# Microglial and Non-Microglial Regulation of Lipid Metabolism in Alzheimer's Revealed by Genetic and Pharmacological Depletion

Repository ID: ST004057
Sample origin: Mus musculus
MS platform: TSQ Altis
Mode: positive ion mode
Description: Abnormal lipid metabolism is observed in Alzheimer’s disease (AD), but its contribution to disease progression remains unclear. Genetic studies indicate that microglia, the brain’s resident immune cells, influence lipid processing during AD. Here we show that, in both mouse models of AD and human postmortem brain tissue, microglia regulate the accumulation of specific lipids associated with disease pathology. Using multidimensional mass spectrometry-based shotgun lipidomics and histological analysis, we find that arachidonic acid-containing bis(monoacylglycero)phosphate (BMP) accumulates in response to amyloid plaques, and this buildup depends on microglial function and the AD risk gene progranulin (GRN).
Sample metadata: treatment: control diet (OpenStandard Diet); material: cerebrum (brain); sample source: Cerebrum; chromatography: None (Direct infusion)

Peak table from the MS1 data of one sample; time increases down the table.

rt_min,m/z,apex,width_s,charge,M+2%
0.07,611.1,2.5e5,7,-,-
0.07,533.4,1.9e5,9,-,-
0.09,614.9,2.0e5,7,-,-
0.09,538.8,1.9e5,7,-,-
0.09,781.0,1.7e5,4,-,-
0.10,753.7,3.0e5,7,-,-
0.10,717.9,1.5e5,9,-,-
0.10,762.1,1.1e5,5,-,-
0.10,509.6,8.1e4,3,-,-
0.11,802.0,2.0e5,10,-,-
0.12,625.7,3.7e5,5,-,-
0.12,646.8,2.3e5,5,-,-
0.12,749.6,2.2e5,8,-,-
0.12,555.9,1.7e5,8,-,-
0.12,483.6,6.5e4,4,-,-
0.14,576.0,4.0e5,13,-,-
0.15,634.2,8.7e5,10,-,-
0.15,645.9,1.8e5,5,-,-
0.16,709.7,1.9e5,8,-,-
0.16,593.7,1.4e5,9,-,-
0.17,515.5,1.6e5,8,-,-
0.19,723.1,3.1e5,7,-,-
0.19,804.0,1.8e5,5,-,-
0.21,522.8,1.7e5,7,-,-
0.21,559.7,1.2e5,8,-,-
0.22,819.9,2.1e5,9,-,-
0.22,751.2,2.1e5,6,-,-
0.23,586.3,3.6e5,12,-,-
0.25,685.8,1.7e5,9,-,-
0.26,650.0,3.7e5,4,-,-
